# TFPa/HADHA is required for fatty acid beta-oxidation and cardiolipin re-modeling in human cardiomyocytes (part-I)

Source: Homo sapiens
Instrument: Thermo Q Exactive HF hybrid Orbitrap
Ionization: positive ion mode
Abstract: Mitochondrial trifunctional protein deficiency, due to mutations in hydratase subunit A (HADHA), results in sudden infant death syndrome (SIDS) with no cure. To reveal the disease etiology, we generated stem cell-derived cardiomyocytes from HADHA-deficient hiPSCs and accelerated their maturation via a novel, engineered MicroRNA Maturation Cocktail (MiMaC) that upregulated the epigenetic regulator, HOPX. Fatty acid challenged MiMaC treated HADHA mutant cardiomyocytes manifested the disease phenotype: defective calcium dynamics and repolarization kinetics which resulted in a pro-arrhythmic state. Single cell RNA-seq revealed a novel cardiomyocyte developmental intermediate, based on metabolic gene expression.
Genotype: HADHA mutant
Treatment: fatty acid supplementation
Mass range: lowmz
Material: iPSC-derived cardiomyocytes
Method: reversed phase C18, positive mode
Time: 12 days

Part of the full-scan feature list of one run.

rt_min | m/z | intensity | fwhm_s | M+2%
10.13 | 940.8299 | 3.0e5 | 3 | -
10.13 | 325.2202 | 2.8e5 | 2 | -
10.13 | 532.4392 | 2.7e5 | 8 | -
10.13 | 904.8304 | 2.7e5 | 5 | -
10.13 | 480.3955 | 2.2e5 | 14 | -
10.13 | 932.8534 | 2.1e5 | 3 | -
10.14 | 158.1539 | 2.3e5 | 3 | -
10.14 | 867.6844 | 2.2e5 | 3 | -
10.15 | 135.0837 | 5.6e5 | 4 | -
10.16 | 214.1014 | 1.1e6 | 7 | -
10.16 | 888.7971 | 2.3e5 | 3 | -
10.17 | 131.1623 | 3.1e6 | 8 | -
10.17 | 860.7698 | 1.1e6 | 6 | 24
10.17 | 716.6340 | 7.0e5 | 4 | -
10.18 | 214.9540 | 2.6e5 | 4 | -
10.18 | 213.2312 | 2.3e5 | 4 | -
10.19 | 717.6369 | 4.3e5 | 4 | -
10.20 | 955.7715 | 3.0e6 | 10 | -
10.20 | 936.8002 | 3.4e5 | 5 | -
10.20 | 963.8182 | 3.3e5 | 3 | -
10.20 | 130.1633 | 2.5e5 | 5 | -
10.20 | 1007.8824 | 2.4e5 | 3 | -
10.20 | 947.7340 | 2.3e5 | 3 | -
10.20 | 604.5376 | 2.2e5 | 5 | -
10.20 | 170.0963 | 2.7e5 | 14 | -
10.20 | 880.7748 | 2.4e5 | 3 | -
10.20 | 640.6028 | 2.3e5 | 4 | -
10.22 | 954.8423 | 1.3e6 | 7 | -
10.22 | 218.1950 | 3.7e5 | 5 | -
10.22 | 226.2165 | 2.6e5 | 6 | -
10.22 | 1036.9180 | 2.3e5 | 3 | -
10.22 | 214.1462 | 2.3e5 | 14 | -
10.23 | 214.0739 | 5.4e5 | 47 | -
10.23 | 218.4394 | 3.6e5 | 5 | -
10.23 | 195.1573 | 3.0e5 | 8 | -
10.23 | 218.1884 | 5.6e5 | 5 | -
10.23 | 1052.8631 | 5.2e5 | 4 | -
10.23 | 962.8160 | 4.8e5 | 5 | -
10.23 | 961.6990 | 3.3e5 | 6 | -
10.24 | 982.8789 | 3.2e6 | 4 | 25
10.24 | 1020.8944 | 2.0e6 | 9 | 27
10.24 | 224.6922 | 1.6e6 | 4 | -
10.24 | 886.7845 | 1.1e6 | 13 | -
10.24 | 224.6993 | 1.0e6 | 5 | -
10.24 | 224.9430 | 1.0e6 | 5 | -
10.24 | 955.8520 | 8.6e5 | 3 | -
10.24 | 957.7788 | 7.2e5 | 9 | -
10.24 | 224.9500 | 6.4e5 | 5 | -
10.24 | 237.6997 | 4.2e5 | 8 | -
10.24 | 1006.8782 | 3.0e5 | 5 | -
10.24 | 828.7436 | 2.7e5 | 3 | -
10.25 | 919.7148 | 8.5e5 | 6 | -
10.25 | 1008.8951 | 2.1e6 | 8 | 33
10.25 | 1026.8487 | 1.7e6 | 4 | 26
10.25 | 231.1959 | 1.4e6 | 6 | -
10.25 | 231.4467 | 8.8e5 | 7 | -
10.25 | 231.2033 | 8.2e5 | 7 | -
10.25 | 1034.9092 | 6.9e5 | 9 | -
10.25 | 945.7286 | 6.5e5 | 5 | -
10.25 | 940.8297 | 6.0e5 | 3 | -
10.25 | 231.4541 | 5.3e5 | 5 | -
10.25 | 987.7136 | 2.2e5 | 9 | -
10.26 | 854.7615 | 5.7e5 | 4 | -
10.26 | 603.5349 | 4.8e5 | 3 | -
10.26 | 966.8419 | 4.8e5 | 4 | -
10.26 | 981.8655 | 4.6e5 | 8 | -
10.26 | 237.9508 | 3.3e5 | 8 | -
10.26 | 868.8240 | 3.1e5 | 3 | -
10.27 | 997.8885 | 3.9e5 | 4 | -
10.28 | 125.1073 | 5.7e5 | 25 | -
10.28 | 304.2134 | 4.0e5 | 5 | -
10.28 | 247.1665 | 3.4e5 | 8 | -
10.29 | 666.6181 | 2.5e6 | 4 | -
10.29 | 866.8171 | 1.7e6 | 5 | -
10.29 | 894.8392 | 1.2e6 | 5 | -
10.29 | 980.8622 | 7.7e5 | 10 | -
10.29 | 801.6944 | 7.1e5 | 4 | -
10.29 | 881.8352 | 5.1e5 | 3 | -
10.29 | 880.8303 | 4.6e5 | 4 | -
10.29 | 205.6908 | 4.3e5 | 5 | -
10.29 | 855.7665 | 4.0e5 | 3 | -
10.29 | 946.7329 | 3.9e5 | 2 | -
10.29 | 237.7070 | 2.5e5 | 9 | -
10.30 | 906.8470 | 2.1e6 | 4 | 21
10.30 | 981.7874 | 1.3e6 | 4 | 26
10.30 | 880.7757 | 1.2e6 | 4 | -
10.30 | 135.0837 | 6.1e5 | 15 | -
10.30 | 205.9359 | 3.7e5 | 5 | -
10.30 | 523.4725 | 3.6e5 | 4 | -
10.30 | 933.8112 | 3.3e5 | 3 | -
10.30 | 205.6848 | 6.4e5 | 5 | -
10.30 | 1047.9139 | 5.2e5 | 3 | -
10.31 | 131.1623 | 3.0e6 | 8 | -
10.31 | 549.4881 | 6.0e5 | 5 | -
10.31 | 890.8141 | 5.8e5 | 6 | -
10.31 | 864.7984 | 2.9e5 | 4 | -
10.31 | 269.2262 | 2.5e5 | 5 | -
10.32 | 843.6831 | 3.0e5 | 4 | -
10.32 | 142.9964 | 2.5e5 | 4 | -
10.32 | 906.7915 | 7.8e5 | 4 | 17
10.33 | 212.1886 | 1.6e6 | 6 | -
10.33 | 212.1951 | 1.0e6 | 6 | -
10.33 | 212.4394 | 8.7e5 | 6 | -
10.33 | 905.8339 | 8.6e5 | 7 | -
10.33 | 869.6991 | 6.5e5 | 3 | -
10.33 | 212.4457 | 6.4e5 | 7 | -
10.33 | 891.8185 | 3.6e5 | 2 | -
10.33 | 415.2116 | 2.4e5 | 5 | -
10.35 | 961.8922 | 2.8e5 | 3 | -
10.36 | 577.5191 | 6.8e5 | 11 | -
10.36 | 921.8583 | 5.7e5 | 6 | -
10.37 | 878.7991 | 2.2e6 | 5 | -
10.37 | 848.8655 | 1.1e6 | 6 | -
10.37 | 913.8047 | 1.0e6 | 14 | -
10.37 | 848.6742 | 8.7e5 | 6 | -
10.37 | 895.7153 | 8.1e5 | 6 | -
10.37 | 551.5038 | 4.2e5 | 5 | -
10.37 | 602.5211 | 2.2e5 | 10 | -
10.37 | 159.0303 | 8.4e5 | 5 | -
10.38 | 889.7959 | 4.5e5 | 5 | -
10.39 | 218.6923 | 2.7e6 | 4 | -
10.39 | 972.8860 | 2.5e6 | 7 | -
10.39 | 225.1960 | 1.8e6 | 8 | -
10.39 | 218.6991 | 1.7e6 | 4 | -
10.39 | 912.8001 | 1.6e6 | 13 | -
10.39 | 218.9431 | 1.5e6 | 4 | -
10.39 | 225.4467 | 1.2e6 | 8 | -
10.39 | 225.2031 | 1.1e6 | 8 | -
10.39 | 218.9499 | 1.1e6 | 4 | -
10.39 | 931.8485 | 1.1e6 | 5 | -
10.39 | 916.8320 | 8.9e5 | 5 | -
10.39 | 575.5033 | 8.3e5 | 5 | -
10.39 | 939.8207 | 7.3e5 | 9 | -
10.39 | 225.4539 | 6.9e5 | 7 | -
10.39 | 601.5187 | 6.3e5 | 3 | -
10.39 | 915.8119 | 5.9e5 | 3 | -
10.39 | 1008.8073 | 5.8e5 | 7 | -
10.39 | 1021.8971 | 1.1e6 | 5 | -
10.39 | 954.8295 | 8.0e5 | 2 | -
10.39 | 942.8415 | 5.6e5 | 3 | -
10.39 | 242.1206 | 5.2e5 | 5 | -
10.39 | 1073.9268 | 2.1e5 | 7 | -
10.41 | 214.1017 | 8.5e5 | 7 | -
10.41 | 219.0474 | 7.3e5 | 13 | -
10.41 | 195.1227 | 3.4e5 | 3 | -
10.42 | 981.7868 | 1.8e6 | 10 | -
10.42 | 973.8906 | 5.4e5 | 7 | -
10.42 | 1072.9274 | 3.5e5 | 6 | -
10.42 | 882.7494 | 2.7e5 | 7 | -
10.42 | 244.2041 | 2.5e5 | 8 | -
10.43 | 984.8943 | 3.3e6 | 10 | 29
10.43 | 214.0991 | 6.8e5 | 4 | -
10.43 | 908.7628 | 4.4e5 | 4 | -
10.44 | 955.7731 | 2.2e6 | 5 | -
10.44 | 367.2671 | 1.7e6 | 128 | -
10.44 | 900.8850 | 1.1e6 | 7 | -
10.44 | 938.8149 | 1.1e6 | 10 | -
10.44 | 692.6339 | 1.0e6 | 10 | -
10.44 | 908.8081 | 9.2e5 | 3 | -
10.44 | 1046.9112 | 8.7e5 | 11 | -
10.44 | 352.2482 | 8.4e5 | 11 | -
10.44 | 921.7296 | 8.0e5 | 9 | -
10.44 | 957.8677 | 8.0e5 | 8 | -
10.44 | 1007.8025 | 7.3e5 | 11 | -
10.44 | 324.2168 | 6.3e5 | 10 | -
10.44 | 1034.9111 | 5.7e5 | 7 | -
10.44 | 350.2541 | 4.1e5 | 4 | -
10.44 | 780.7453 | 3.3e5 | 5 | -
10.44 | 663.4543 | 2.9e5 | 3 | -
10.44 | 973.7431 | 2.4e5 | 5 | -
10.44 | 415.2114 | 2.2e5 | 13 | -
10.45 | 283.2742 | 5.1e5 | 2 | -
10.45 | 225.2092 | 3.6e5 | 5 | -
10.45 | 413.2660 | 3.1e5 | 7 | -
10.45 | 142.9964 | 2.5e5 | 6 | -
10.46 | 907.7592 | 2.0e6 | 7 | -
10.46 | 209.0807 | 1.6e6 | 19 | -
10.46 | 1030.8706 | 6.9e5 | 7 | -
10.46 | 856.7754 | 5.6e5 | 4 | -
10.46 | 941.8267 | 4.3e5 | 2 | -
10.46 | 940.8235 | 3.2e5 | 8 | -
10.46 | 964.7202 | 2.7e5 | 5 | -
10.46 | 302.1442 | 2.6e5 | 3 | -
10.47 | 1047.9127 | 7.1e5 | 7 | -
10.47 | 393.2904 | 4.1e5 | 4 | -
10.47 | 1060.9259 | 3.7e5 | 5 | -
10.47 | 772.6822 | 3.3e5 | 4 | -
10.47 | 532.4389 | 2.6e5 | 6 | -
10.48 | 1028.8637 | 2.3e6 | 7 | -
10.48 | 269.2262 | 2.1e6 | 5 | -
10.48 | 811.7568 | 5.8e5 | 4 | -
10.48 | 1031.8762 | 3.1e5 | 4 | -
10.48 | 999.7603 | 2.8e5 | 6 | -
10.48 | 1033.8169 | 2.6e5 | 5 | -
10.48 | 923.7341 | 2.5e5 | 5 | -
10.49 | 279.1522 | 5.9e5 | 4 | -
10.50 | 934.8211 | 2.9e5 | 3 | -
10.50 | 906.8456 | 2.9e5 | 6 | -
10.50 | 841.7246 | 2.7e5 | 3 | -
10.50 | 213.1906 | 2.7e5 | 4 | -
